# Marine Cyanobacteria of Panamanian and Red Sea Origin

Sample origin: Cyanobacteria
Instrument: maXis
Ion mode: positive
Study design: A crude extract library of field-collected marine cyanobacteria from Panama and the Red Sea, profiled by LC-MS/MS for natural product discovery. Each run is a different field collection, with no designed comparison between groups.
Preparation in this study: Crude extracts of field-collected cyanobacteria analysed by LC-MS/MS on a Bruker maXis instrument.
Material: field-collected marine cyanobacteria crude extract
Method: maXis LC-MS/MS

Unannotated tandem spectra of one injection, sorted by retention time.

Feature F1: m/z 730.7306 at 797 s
122.096   715,
136.035   847,
146.060   503,
146.116   1713,
147.117   335,
279.136   415,
391.262   600,
521.390   432,
660.668   503,
662.660   918,
663.653   371,
665.680   609,
715.626   353,
717.595   362,
726.695   918,
726.765   556,
727.562   600,
727.636   353,
727.689   1509,
728.591   759,
728.709   6284,
730.723   10000

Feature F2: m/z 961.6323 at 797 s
124.085   804,
146.119   1089,
204.139   778,
276.125   739,
285.110   908,
303.118   2062,
314.186   701,
316.196   739,
321.138   960,
333.192   1141,
349.129   4436,
349.208   674,
350.138   1245,
367.142   649,
388.173   2089,
406.199   1141,
407.187   739,
423.192   1232,
462.249   765,
522.337   843,
604.322   895,
786.502   804,
789.470   674,
790.467   662,
845.551   739,
847.514   804,
849.482   973,
898.654   1310,
899.639   726,
900.658   1025,
901.599   1064,
957.636   726,
958.659   10000,
959.562   856,
959.664   6396,
961.623   9819

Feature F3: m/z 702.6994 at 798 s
118.123   545,
122.098   620,
139.084   1015,
147.122   801,
149.094   716,
199.057   577,
279.063   609,
282.285   577,
306.129   780,
306.167   908,
306.243   652,
334.169   695,
362.192   833,
460.392   566,
461.444   609,
482.274   1196,
492.342   716,
547.516   566,
549.412   577,
594.404   705,
604.486   652,
631.473   705,
637.638   759,
698.623   908,
699.477   823,
699.519   652,
699.619   555,
699.669   930,
699.738   1175,
700.358   609,
700.473   780,
700.546   2778,
700.675   2937,
700.749   844,
702.691   10000

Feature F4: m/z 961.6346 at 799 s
127.934   752,
146.117   2539,
275.137   654,
285.114   937,
287.127   728,
296.171   875,
303.119   986,
304.118   703,
313.102   814,
321.131   1455,
331.119   1171,
349.128   4192,
350.124   912,
367.144   592,
368.143   826,
388.179   1196,
407.186   604,
786.546   604,
787.487   789,
789.482   629,
841.583   826,
845.536   703,
849.500   654,
898.628   2072,
899.638   1270,
900.657   912,
901.608   1714,
902.602   1504,
903.580   826,
957.664   1159,
958.181   666,
958.658   8115,
958.788   678,
959.106   851,
959.660   7412,
961.625   10000

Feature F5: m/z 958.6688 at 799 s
120.055   731,
168.968   743,
221.082   743,
269.090   756,
287.127   983,
303.118   756,
310.209   781,
313.111   1020,
320.176   718,
331.121   2998,
332.121   1272,
339.121   718,
345.202   743,
349.128   3362,
360.182   932,
367.140   1561,
377.198   806,
405.188   1209,
406.185   856,
408.219   718,
423.200   806,
786.511   806,
846.537   806,
847.531   706,
849.496   844,
898.628   781,
898.664   1260,
899.626   768,
899.665   1599,
901.606   1561,
903.613   806,
954.660   743,
955.648   1071,
955.722   1096,
956.638   4597,
958.658   10000

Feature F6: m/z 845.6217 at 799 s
108.080   533,
111.124   663,
146.116   511,
207.121   620,
208.102   630,
227.132   630,
279.089   2239,
308.293   641,
353.184   620,
417.271   511,
452.203   782,
519.343   511,
569.271   978,
593.280   620,
673.463   696,
731.485   598,
731.559   891,
733.486   891,
734.507   750,
762.602   652,
783.572   728,
785.578   1054,
841.772   565,
841.851   739,
842.559   956,
842.649   1054,
842.747   1011,
842.848   1348,
843.409   620,
843.529   956,
843.608   4478,
843.773   1848,
843.857   2445,
845.613   10000

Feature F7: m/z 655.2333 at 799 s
236.142   783,
279.289   644,
300.327   729,
400.696   612,
426.400   794,
429.446   612,
461.234   2264,
462.242   719,
512.160   740,
519.233   794,
525.135   783,
533.249   826,
534.262   2253,
535.272   644,
541.150   676,
576.309   1405,
577.309   1470,
585.181   912,
586.188   590,
587.135   590,
587.179   1008,
597.170   783,
611.284   601,
612.168   633,
613.179   4656,
614.184   2242,
615.180   4141,
616.184   2264,
634.639   751,
651.659   622,
652.584   580,
652.674   773,
653.497   644,
653.587   719,
653.680   804,
655.227   10000

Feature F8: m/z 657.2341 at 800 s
106.057   553,
145.100   544,
236.142   840,
248.134   544,
376.251   1517,
418.254   563,
460.224   639,
461.237   1135,
462.241   1298,
505.259   782,
530.383   792,
533.261   830,
534.264   2023,
535.267   887,
576.304   2100,
577.323   1527,
584.140   630,
585.183   582,
587.185   1231,
612.165   592,
613.182   5332,
614.181   2338,
615.180   2539,
616.186   1460,
617.172   592,
653.473   573,
653.659   620,
653.718   811,
654.445   592,
654.603   4121,
655.227   8188,
655.349   668,
655.480   1050,
655.604   2423,
655.682   687,
657.229   10000

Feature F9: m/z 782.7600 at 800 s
105.071   295,
144.078   845,
146.118   500,
185.130   468,
344.297   391,
366.703   385,
409.270   320,
444.363   423,
637.651   378,
638.659   942,
639.664   461,
640.676   410,
666.424   564,
667.530   385,
735.606   410,
778.436   365,
778.730   551,
779.517   506,
779.578   263,
779.722   948,
779.771   544,
780.512   307,
780.640   385,
780.738   4624,
782.753   10000

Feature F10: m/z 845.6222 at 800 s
105.078   901,
139.078   754,
146.119   1360,
189.170   929,
260.120   727,
279.085   1776,
305.157   1400,
323.159   1144,
359.722   834,
463.203   740,
504.382   821,
533.247   821,
554.243   740,
568.273   1050,
569.280   1615,
570.278   1803,
621.367   888,
689.238   1023,
730.525   1251,
731.514   1373,
733.484   727,
734.493   1010,
761.597   781,
762.608   875,
783.587   2423,
784.597   754,
841.746   915,
841.842   1238,
842.643   2140,
842.763   3108,
842.862   1171,
843.512   1090,
843.617   5278,
843.794   929,
843.863   2019,
845.614   10000

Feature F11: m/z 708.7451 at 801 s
146.116   441,
188.066   209,
474.379   200,
594.396   263,
636.646   176,
638.659   311,
704.707   914,
705.470   202,
705.709   1504,
706.527   773,
706.721   8740,
708.736   10000

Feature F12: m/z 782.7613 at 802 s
122.100   1133,
144.081   2335,
146.114   1604,
218.117   1368,
301.714   1227,
399.220   944,
638.662   1250,
640.678   3327,
641.682   1487,
642.668   1344,
701.313   1368,
757.737   1368,
778.740   944,
779.560   1699,
779.717   5283,
779.772   2407,
780.478   1203,
780.529   2760,
780.637   897,
780.735   10000,
780.988   991

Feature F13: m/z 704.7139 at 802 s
105.071   265,
122.099   556,
128.116   367,
144.110   404,
146.117   1150,
148.132   417,
184.097   449,
244.133   259,
306.134   423,
316.204   259,
362.203   341,
482.272   379,
492.321   259,
548.388   373,
550.399   335,
594.410   701,
595.408   284,
636.639   847,
693.603   385,
700.565   417,
700.670   253,
701.510   657,
701.566   449,
701.669   726,
702.049   303,
702.459   486,
702.691   3303,
702.805   310,
704.704   10000

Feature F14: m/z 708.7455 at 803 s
594.402   217,
595.415   193,
636.648   215,
638.659   193,
639.664   206,
704.703   479,
705.476   233,
705.708   1239,
706.521   895,
706.721   9048,
708.738   10000

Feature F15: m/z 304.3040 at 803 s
176.144   649,
212.237   1222,
213.241   465,
304.300   10000

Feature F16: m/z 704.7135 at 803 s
107.084   312,
133.100   329,
135.102   357,
146.117   1278,
184.094   329,
254.170   340,
288.124   424,
302.212   363,
344.195   285,
363.204   346,
366.330   329,
372.257   324,
380.202   379,
408.196   318,
411.323   318,
435.280   385,
436.298   329,
454.443   335,
482.269   296,
483.340   318,
594.401   625,
622.352   329,
638.656   335,
639.652   290,
701.391   424,
701.476   318,
701.552   446,
701.678   324,
702.421   273,
702.543   541,
702.581   430,
702.687   2166,
704.706   10000

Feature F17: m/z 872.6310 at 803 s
122.101   1434,
146.120   1342,
259.158   784,
260.101   903,
277.106   1633,
287.091   1222,
290.171   837,
305.095   2524,
306.099   1407,
323.113   5474,
324.117   1063,
334.173   916,
350.160   757,
362.165   1514,
375.205   996,
379.180   1010,
420.199   1022,
480.337   916,
509.307   930,
533.321   916,
700.480   1155,
703.441   1116,
758.489   1089,
763.459   996,
810.582   1407,
812.601   1368,
815.563   2245,
816.563   1195,
869.656   1288,
869.767   996,
869.878   2231,
870.605   4370,
870.755   797,
870.806   1606,
870.880   1022,
872.623   10000

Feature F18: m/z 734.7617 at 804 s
122.098   147,
236.149   295,
474.379   353,
500.394   396,
662.662   199,
664.674   258,
730.716   505,
731.540   266,
731.722   723,
732.542   153,
732.623   184,
732.737   7241,
734.754   10000

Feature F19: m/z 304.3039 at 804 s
91.052   874,
212.241   1942,
304.301   10000

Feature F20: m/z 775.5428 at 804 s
115.111   574,
118.092   482,
134.887   482,
146.119   459,
173.155   428,
211.092   406,
214.154   406,
221.081   826,
239.097   375,
265.074   359,
267.088   574,
268.095   359,
285.098   1630,
359.253   428,
439.250   459,
491.264   536,
551.290   536,
589.330   497,
605.409   688,
607.423   375,
611.393   459,
663.406   1531,
664.427   788,
666.428   558,
717.523   398,
718.529   551,
770.758   757,
771.756   8203,
772.552   398,
772.761   6992,
773.492   436,
773.597   635,
773.648   451,
773.674   620,
773.762   2908,
775.534   10000

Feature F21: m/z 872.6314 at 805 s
231.098   718,
259.096   1219,
277.114   1536,
287.092   1235,
305.105   2354,
307.194   518,
323.112   4634,
324.113   1335,
344.144   676,
362.160   1903,
365.113   609,
379.175   726,
380.173   618,
509.304   826,
531.294   718,
553.285   534,
595.254   568,
596.266   593,
698.475   684,
700.484   793,
702.517   518,
703.440   1311,
755.549   568,
760.495   776,
763.453   1002,
764.461   643,
812.607   2103,
815.567   2179,
869.659   726,
869.712   693,
869.771   1127,
869.882   1453,
870.608   3757,
870.809   1077,
870.882   1235,
872.621   10000

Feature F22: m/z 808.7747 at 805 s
140.111   778,
144.080   950,
146.120   2810,
147.115   646,
154.055   765,
321.295   752,
329.290   765,
550.465   989,
664.675   1477,
665.680   594,
666.692   1306,
667.687   1174,
668.679   897,
804.314   673,
804.764   686,
805.478   884,
805.685   712,
805.754   1504,
805.974   765,
806.415   528,
806.756   2137,
808.766   10000

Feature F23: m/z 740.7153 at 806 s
209.194   185,
236.148   455,
237.155   188,
456.362   202,
456.400   176,
457.377   190,
461.336   219,
474.380   688,
475.383   307,
482.391   202,
500.394   782,
501.409   225,
582.423   165,
633.430   299,
635.631   165,
638.662   139,
724.737   196,
736.672   597,
736.763   529,
736.963   156,
737.514   173,
737.615   151,
737.678   412,
737.766   552,
738.623   1987,
738.693   4497,
740.709   10000

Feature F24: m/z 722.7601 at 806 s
101.071   372,
130.050   419,
234.144   581,
236.150   506,
252.166   518,
257.073   378,
278.141   465,
279.142   599,
324.147   610,
372.235   413,
391.260   395,
436.268   878,
437.282   634,
452.298   814,
454.281   378,
458.386   1332,
459.385   704,
460.403   1332,
496.291   1483,
497.290   1041,
502.391   442,
548.390   442,
567.429   465,
608.415   1953,
609.419   732,
610.405   512,
610.443   407,
643.433   482,
718.718   628,
719.498   657,
719.586   384,
719.657   820,
719.726   1431,
720.544   4727,
720.739   8970,
722.751   10000

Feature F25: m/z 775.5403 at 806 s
122.100   494,
146.121   442,
173.154   460,
214.153   555,
221.084   503,
285.102   434,
391.342   451,
729.556   512,
768.684   356,
771.606   425,
771.756   9663,
772.601   434,
772.759   10000,
773.054   486,
773.267   416,
773.420   416,
773.452   746,
773.534   399,
773.610   573,
773.660   737,
773.762   2888,
775.534   9438

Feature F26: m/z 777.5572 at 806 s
146.119   806,
175.073   748,
193.050   820,
193.144   878,
219.067   834,
221.081   1237,
233.175   590,
247.054   590,
249.070   1467,
267.086   1798,
268.085   734,
300.273   935,
321.146   648,
323.293   633,
390.319   1079,
533.281   820,
620.465   849,
639.671   964,
640.674   648,
663.410   1539,
664.407   1094,
666.436   590,
717.522   834,
773.772   3640,
774.568   547,
774.780   4778,
775.102   590,
775.531   7998,
775.686   1266,
775.785   2502,
777.549   10000

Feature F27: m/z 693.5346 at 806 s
105.073   1686,
119.090   1080,
128.112   1250,
353.259   757,
409.362   1174,
432.371   776,
446.389   1515,
458.384   6763,
459.387   1497,
460.400   8184,
461.402   3579,
689.466   1193,
689.691   909,
690.505   1761,
690.690   2008,
691.452   3579,
691.558   1666,
691.697   1572,
693.528   10000

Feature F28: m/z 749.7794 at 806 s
136.116   775,
146.118   587,
266.267   631,
306.267   675,
521.309   509,
522.496   465,
615.501   731,
634.436   476,
676.684   620,
693.350   465,
704.743   664,
709.380   952,
710.367   1262,
711.377   1074,
712.372   509,
745.553   1827,
745.626   443,
745.744   7331,
746.568   1616,
746.751   10000,
747.527   952,
747.567   1329,
747.636   897,
747.753   6456,
749.775   8260

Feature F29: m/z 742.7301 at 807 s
105.070   145,
106.074   106,
236.148   213,
474.380   243,
475.385   233,
500.394   152,
501.398   154,
616.538   98,
633.433   147,
672.623   99,
738.643   243,
738.688   603,
739.627   316,
739.692   829,
740.709   4465,
742.725   10000

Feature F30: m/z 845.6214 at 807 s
146.118   464,
189.090   203,
193.122   173,
207.102   473,
234.079   179,
235.099   358,
251.093   388,
279.086   1786,
280.091   285,
297.096   1034,
305.174   238,
317.176   185,
323.160   179,
324.173   173,
475.256   182,
561.335   394,
568.260   170,
569.277   352,
621.355   344,
622.372   279,
649.511   176,
673.469   549,
674.467   314,
733.490   1025,
734.496   432,
783.585   203,
784.599   235,
785.588   1486,
786.592   376,
842.654   1049,
842.747   411,
843.625   913,
843.727   294,
843.775   490,
843.859   493,
845.614   10000

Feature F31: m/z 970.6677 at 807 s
118.125   505,
122.098   677,
146.118   3452,
147.123   495,
217.102   516,
225.117   645,
280.173   613,
287.080   559,
305.099   602,
326.174   484,
351.102   1753,
354.170   516,
372.183   1043,
382.171   624,
400.176   753,
401.180   484,
418.186   817,
419.182   462,
631.332   602,
686.385   591,
690.347   860,
691.346   1699,
692.353   731,
693.353   591,
857.605   495,
858.610   581,
910.637   1279,
911.643   559,
912.668   839,
913.673   817,
950.724   473,
966.706   667,
967.671   624,
968.660   495,
968.739   538,
970.656   10000

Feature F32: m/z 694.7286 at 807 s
117.072   659,
144.101   703,
162.116   593,
164.121   538,
167.053   692,
199.153   472,
399.317   703,
401.311   626,
411.340   483,
446.380   757,
458.385   2722,
459.387   1185,
460.405   1954,
461.401   1855,
584.517   626,
586.493   483,
631.476   703,
651.472   527,
673.613   417,
691.471   2393,
691.601   494,
691.674   1669,
692.463   999,
692.588   505,
692.635   1592,
692.707   5356,
693.100   417,
694.723   10000

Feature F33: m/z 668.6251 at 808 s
109.104   1486,
144.102   1201,
153.097   706,
162.117   582,
252.154   755,
311.298   693,
432.372   755,
446.385   966,
458.388   532,
524.910   792,
619.594   817,
624.630   730,
631.470   1683,
632.461   718,
665.444   544,
665.629   879,
665.690   879,
666.596   1387,
666.690   1659,
668.621   10000

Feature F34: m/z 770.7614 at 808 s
105.069   309,
766.717   919,
767.654   191,
767.725   1478,
768.598   158,
768.738   7046,
770.753   10000

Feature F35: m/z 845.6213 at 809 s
146.117   231,
161.094   202,
207.103   619,
208.108   192,
217.086   342,
235.093   386,
261.081   269,
270.099   231,
279.087   1605,
280.091   287,
297.097   775,
298.101   238,
299.103   173,
492.287   207,
503.242   184,
561.341   508,
568.273   238,
569.270   269,
621.350   277,
673.464   591,
674.470   347,
730.528   199,
733.484   650,
734.497   173,
783.591   262,
784.583   166,
785.588   1761,
786.589   676,
787.598   202,
842.644   717,
842.738   202,
843.637   622,
843.719   311,
843.766   435,
843.867   948,
845.613   10000

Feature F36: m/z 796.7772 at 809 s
146.120   511,
326.128   170,
509.322   374,
792.726   798,
793.594   341,
793.737   1251,
794.557   359,
794.651   323,
794.752   7812,
794.927   243,
796.768   10000

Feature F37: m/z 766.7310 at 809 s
97.027   385,
122.097   372,
137.132   255,
236.149   1050,
313.144   276,
339.289   259,
350.190   343,
369.335   251,
469.338   255,
482.388   720,
483.311   289,
483.385   406,
500.394   2372,
501.399   1226,
502.398   372,
509.315   251,
554.423   255,
611.472   251,
664.676   264,
665.447   305,
695.658   272,
762.130   314,
762.688   393,
762.750   682,
763.687   770,
763.772   410,
764.460   251,
764.522   284,
764.643   4329,
764.706   4321,
766.722   10000

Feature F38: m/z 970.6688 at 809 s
114.114   446,
118.124   416,
146.119   1724,
147.122   562,
277.109   723,
281.156   343,
326.174   709,
333.095   497,
351.104   767,
372.178   599,
382.158   395,
400.171   628,
407.172   402,
418.186   614,
419.190   738,
420.170   329,
420.200   453,
425.186   453,
514.338   395,
531.302   628,
690.346   540,
691.354   782,
692.349   475,
798.517   606,
854.561   504,
858.543   482,
859.524   453,
861.541   511,
861.592   358,
910.637   1885,
911.640   672,
913.672   1154,
914.688   329,
967.666   409,
968.739   533,
970.658   10000

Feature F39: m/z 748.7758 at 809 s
105.068   729,
146.120   260,
177.157   383,
326.222   402,
460.411   297,
693.334   253,
709.385   748,
710.389   433,
743.939   272,
744.739   7930,
744.858   606,
745.169   272,
745.391   284,
745.491   513,
745.553   1168,
745.610   389,
745.654   389,
745.741   10000,
746.564   383,
746.664   420,
746.747   8506,
747.042   247,
748.767   7983

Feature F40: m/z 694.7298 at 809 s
121.106   797,
123.119   784,
133.103   721,
139.084   733,
146.116   999,
221.085   834,
313.187   721,
401.323   784,
411.364   834,
442.391   594,
446.394   506,
458.382   2250,
459.390   1947,
460.397   3110,
461.408   1277,
651.669   759,
653.308   771,
690.689   784,
691.458   822,
691.509   834,
692.016   670,
692.484   1100,
692.584   544,
692.624   923,
692.706   4248,
694.722   10000
